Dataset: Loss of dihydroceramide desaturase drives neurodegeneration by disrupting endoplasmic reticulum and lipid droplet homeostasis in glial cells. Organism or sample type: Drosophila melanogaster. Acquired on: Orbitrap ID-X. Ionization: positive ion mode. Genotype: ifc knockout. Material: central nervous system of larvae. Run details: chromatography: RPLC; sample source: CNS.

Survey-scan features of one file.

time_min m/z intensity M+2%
6.97 572.452 5.7e4 -
7.09 528.426 7.3e4 -
7.09 1100.754 6.4e4 -
7.09 500.395 6.4e4 -
7.09 634.408 4.8e4 -
7.09 1078.773 4.4e4 -
7.09 1160.684 3.5e4 -
7.09 1182.666 3.1e4 -
7.12 1166.699 4.0e4 -
7.14 757.775 4.3e4 -
7.14 694.780 3.8e4 -
7.17 672.526 4.0e4 -
7.20 1122.736 5.9e4 -
7.20 1144.718 5.7e4 -
7.20 476.395 4.4e4 -
7.20 714.605 3.8e4 -
7.20 484.400 3.7e4 -
7.20 567.177 3.4e4 -
7.29 628.500 5.5e4 -
7.33 354.337 3.4e4 -
7.42 253.239 6.5e4 -
7.42 584.473 4.6e4 -
7.42 198.953 5.5e4 -
7.44 406.855 4.4e4 -
7.47 203.086 7.3e4 -
7.53 399.395 3.5e4 -
7.53 225.207 1.0e5 -
7.53 354.337 4.9e4 -
7.54 336.326 4.1e4 -
7.54 540.447 3.9e4 -
7.55 713.609 7.9e4 -
7.55 573.194 3.5e4 -
7.57 545.195 1.3e5 -
7.57 567.177 1.1e5 -
7.57 731.619 9.3e4 -
7.57 353.266 8.2e4 -
7.57 313.274 7.9e4 -
7.57 686.574 7.2e4 9
7.57 704.585 6.3e4 -
7.57 691.529 6.2e4 10
7.57 376.342 5.1e4 -
7.57 683.543 5.0e4 -
7.57 765.123 4.3e4 -
7.57 709.540 4.1e4 -
7.57 713.585 4.0e4 -
7.58 331.284 4.3e4 -
7.59 415.237 9.1e4 -
7.62 530.348 8.6e4 -
7.62 448.291 8.4e4 -
7.62 460.270 7.3e4 -
7.62 274.274 4.4e4 -
7.62 431.384 4.4e4 -
7.63 496.421 4.2e4 -
7.74 466.410 3.4e4 -
7.75 203.086 9.3e4 -
7.79 468.345 1.2e5 -
7.98 689.492 3.8e4 -
8.03 667.479 4.8e4 -
8.09 645.466 4.1e4 -
8.14 645.968 3.3e4 -
8.14 406.855 3.3e4 -
8.18 431.384 8.4e4 -
8.20 623.453 4.6e4 -
8.21 588.447 1.2e5 -
8.21 518.369 1.1e5 5
8.21 602.463 5.5e4 -
8.26 466.426 5.9e4 -
8.28 601.440 5.0e4 -
8.37 355.070 6.5e4 17
8.37 579.427 4.9e4 -
8.38 371.101 1.9e5 17
8.45 557.413 4.6e4 -
8.54 535.400 4.0e4 -
8.63 513.387 3.5e4 -
8.63 1008.740 3.4e4 22
8.64 484.436 5.2e4 -
8.68 794.526 4.0e4 -
8.71 431.384 6.2e4 -
8.74 964.714 3.4e4 20
8.78 772.513 5.0e4 -
8.78 225.207 3.2e4 -
8.83 920.688 4.1e4 18
8.90 750.500 7.1e4 -
8.90 636.424 7.0e4 -
8.94 876.662 4.5e4 14
9.01 694.780 6.8e4 -
9.01 465.904 6.8e4 -
9.03 728.487 9.5e4 -
9.04 832.636 3.6e4 15
9.14 706.474 1.2e5 -
9.17 405.847 1.0e5 -
9.17 478.410 6.8e4 -
9.17 788.609 3.4e4 -
9.18 581.811 1.4e5 -
9.18 415.342 8.0e4 -
9.18 603.793 6.1e4 -
9.18 455.334 4.9e4 -
9.18 810.686 3.9e4 -
9.21 271.917 6.7e4 -
9.23 682.363 3.8e4 -
9.23 738.426 3.8e4 -
9.23 654.332 3.3e4 -
9.24 724.410 3.8e4 -
9.24 462.967 3.0e4 -
9.26 684.461 1.7e5 -
9.27 1350.887 4.2e4 38
9.27 445.120 3.6e4 19
9.29 744.583 3.2e4 -
9.37 663.451 6.1e4 -
9.37 530.348 4.6e4 -
9.37 349.998 3.8e4 -
9.37 547.403 3.3e4 -
9.38 1306.860 5.1e4 42
9.40 662.447 1.7e5 -
9.54 640.434 1.9e5 -
9.54 1262.834 8.3e4 29
9.57 640.936 1.4e5 -
9.63 460.269 8.0e4 -
9.63 431.384 5.6e4 -
9.63 341.305 1.1e5 -
9.63 742.636 1.1e5 10
9.63 595.208 1.0e5 -
9.63 769.671 9.4e4 -
9.63 573.226 8.7e4 -
9.63 530.348 8.3e4 -
9.63 448.291 5.7e4 -
9.63 547.403 5.3e4 -
9.63 274.274 4.7e4 -
9.63 769.647 4.4e4 -
9.63 359.316 4.3e4 -
9.63 592.460 4.2e4 -
9.63 788.678 3.4e4 -
9.63 381.298 3.3e4 -
9.64 747.592 1.0e5 15
9.64 443.268 7.8e4 -
9.64 741.640 3.4e4 -
9.64 739.606 3.3e4 -
9.64 590.445 3.3e4 -
9.66 545.387 3.7e4 -
9.70 1218.807 1.3e5 29
9.70 225.207 7.1e4 -
9.70 253.239 3.7e4 -
9.71 769.547 3.6e4 -
9.74 770.049 4.0e4 -
9.76 349.998 3.4e4 -
9.77 427.829 8.2e4 -
9.77 578.873 7.6e4 -
9.77 449.811 4.2e4 -
9.77 625.775 3.3e4 -
9.78 656.434 3.8e4 -
9.80 747.534 6.0e4 -
9.84 596.408 2.0e5 -
9.84 242.917 1.5e5 -
9.84 282.906 4.5e4 -
9.84 456.828 4.4e4 -
9.84 277.927 3.8e4 -
9.84 654.774 3.6e4 -
9.85 1174.781 1.4e5 30
9.88 304.888 4.0e4 -
9.90 725.521 7.2e4 -
9.93 462.845 6.7e4 -
9.93 660.791 3.7e4 -
9.93 224.907 3.0e4 -
9.93 264.899 3.7e4 -
9.96 460.269 7.3e4 -
9.96 431.384 5.8e4 -
9.97 703.508 7.7e4 -
9.98 404.373 6.6e4 -
9.98 1130.755 1.7e5 -
9.98 595.208 1.2e5 -
9.98 769.671 9.3e4 -
9.98 787.681 8.1e4 -
9.98 601.225 8.1e4 -
9.98 793.154 5.3e4 -
9.98 1132.761 4.6e4 -
9.98 511.255 4.3e4 -
9.98 801.673 4.1e4 -
9.98 771.172 3.9e4 -
9.98 663.196 3.2e4 -
9.99 511.360 5.9e4 -
9.99 784.666 5.4e4 -
10.01 1131.758 1.3e5 -
10.02 1100.753 4.6e4 -
10.02 431.909 3.9e4 -
10.03 566.846 2.0e5 -
10.03 726.845 1.9e5 -
10.03 787.658 1.4e5 8
10.03 764.606 1.2e5 -
10.03 741.640 1.2e5 -
10.03 210.134 1.1e5 -
10.03 768.651 1.0e5 -
10.03 574.395 1.0e5 -
10.03 783.663 9.7e4 -
10.03 764.792 8.4e4 -
10.03 704.863 7.0e4 -
10.03 397.271 6.1e4 -
10.03 402.338 5.9e4 -
10.03 1078.772 3.9e4 -
10.03 818.566 3.8e4 -
10.03 736.597 3.7e4 -
